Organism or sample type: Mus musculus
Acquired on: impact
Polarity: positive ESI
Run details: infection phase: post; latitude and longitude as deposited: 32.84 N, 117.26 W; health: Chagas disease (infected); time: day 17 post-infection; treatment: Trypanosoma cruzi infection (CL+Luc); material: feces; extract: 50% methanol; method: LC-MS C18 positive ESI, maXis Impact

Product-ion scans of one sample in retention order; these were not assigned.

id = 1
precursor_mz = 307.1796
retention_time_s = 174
Ion m/z  Abund
70.070  100
84.086  7
86.101  17
110.076  30
112.091  88
120.085  15
128.073  9
129.105  9
130.069  10
137.063  46
146.031  7
146.064  7
158.096  9
162.059  16
170.099  14
175.122  19
203.037  11
220.185  7
221.109  7
221.167  8
256.054  8
263.908  7
264.208  7
267.112  10
272.174  14
282.031  7
305.158  14
307.182  20

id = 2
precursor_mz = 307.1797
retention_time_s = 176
Ion m/z  Abund
70.070  100
84.086  12
86.101  9
110.075  18
112.091  92
113.094  5
120.086  10
128.076  9
129.105  8
130.091  8
133.065  4
137.063  36
144.083  5
162.059  5
170.099  10
175.121  10
179.074  5
203.035  7
220.187  5
221.045  9
221.168  5
238.045  5
263.904  5
264.210  5
267.113  6
272.173  5
305.158  5
307.179  17

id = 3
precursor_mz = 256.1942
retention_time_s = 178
Ion m/z  Abund
84.085  3
94.070  3
96.084  4
107.090  2
108.085  3
110.101  3
120.085  2
122.100  2
132.048  4
192.180  3
198.933  2
199.080  2
212.059  3
220.173  45
221.177  6
225.058  6
234.955  9
238.183  71
239.188  8
252.967  4
256.195  100

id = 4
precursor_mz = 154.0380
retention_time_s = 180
Ion m/z  Abund
117.062  12
119.056  5
128.054  100
129.049  17
130.046  7
130.069  9
132.047  6
144.049  8
145.054  15
146.064  91
147.064  11

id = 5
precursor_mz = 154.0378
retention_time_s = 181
Ion m/z  Abund
91.059  4
102.049  5
117.061  11
118.048  4
118.067  5
120.028  5
128.054  100
129.053  22
130.046  6
130.070  12
132.049  8
133.056  7
144.047  4
145.056  13
146.064  97
147.066  8

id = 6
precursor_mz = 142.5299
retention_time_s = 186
Ion m/z  Abund
89.043  8
95.053  6
101.045  6
102.051  12
103.060  6
104.052  6
105.048  18
107.028  5
107.055  6
109.026  5
116.052  11
117.063  7
118.033  5
118.069  4
119.054  5
120.052  6
128.053  100
129.060  91
130.047  7
130.067  19
132.047  39

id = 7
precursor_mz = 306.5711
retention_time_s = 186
Ion m/z  Abund
128.053  7
132.049  3
146.064  100
147.066  9
174.059  7
184.010  4
186.026  4
192.070  3
202.021  9
204.036  8
220.031  15
222.048  10
230.015  4
238.042  29
239.047  3
240.057  14
248.027  16
266.036  35
267.039  4
284.047  5

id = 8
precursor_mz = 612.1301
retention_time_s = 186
Ion m/z  Abund
110.077  3
146.064  6
174.057  3
192.069  4
214.050  3
230.016  8
248.028  29
266.036  71
267.040  7
284.046  13
343.148  5
421.074  100
422.075  23
423.083  4
439.082  31
440.086  10

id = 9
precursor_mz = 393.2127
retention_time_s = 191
Ion m/z  Abund
70.070  4
72.084  4
84.085  3
86.101  14
110.075  9
116.074  3
120.084  8
129.106  4
130.089  4
136.080  11
147.117  3
156.084  4
157.107  3
159.096  5
166.064  3
185.169  6
199.108  3
204.090  3
216.091  32
217.098  4
230.105  3
240.092  14
246.103  3
266.038  3
268.085  4
279.135  5
300.112  12
393.212  100

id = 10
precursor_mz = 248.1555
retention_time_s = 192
Ion m/z  Abund
84.085  12
91.058  9
103.058  7
104.066  5
107.053  18
112.116  22
113.075  10
119.052  7
120.061  7
129.142  6
131.052  10
155.122  60
156.124  4
163.043  4
178.081  4
179.089  6
182.075  7
197.100  5
207.083  5
210.071  14
211.078  4
212.181  3
225.094  100
226.098  15
229.205  4

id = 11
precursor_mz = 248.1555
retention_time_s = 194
Ion m/z  Abund
84.085  14
91.058  10
103.058  6
104.066  5
107.053  13
110.100  3
112.116  25
113.075  13
119.053  8
120.060  9
129.143  5
131.053  10
154.082  4
155.122  58
156.125  4
163.043  4
178.081  5
179.088  7
181.069  4
182.075  8
197.099  5
207.084  6
210.071  14
211.077  6
212.179  3
225.095  100
226.098  14
229.206  3

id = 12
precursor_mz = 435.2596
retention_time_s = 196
Ion m/z  Abund
70.070  21
72.086  16
84.048  15
84.086  16
86.101  100
110.074  15
116.073  15
120.085  51
129.106  23
130.069  15
136.079  28
147.116  14
159.093  18
173.133  29
185.169  50
187.111  17
199.111  36
204.137  33
215.142  32
223.031  25
227.106  60
241.042  25
267.096  31
285.104  72
301.153  24
303.114  39
318.180  30
329.186  17
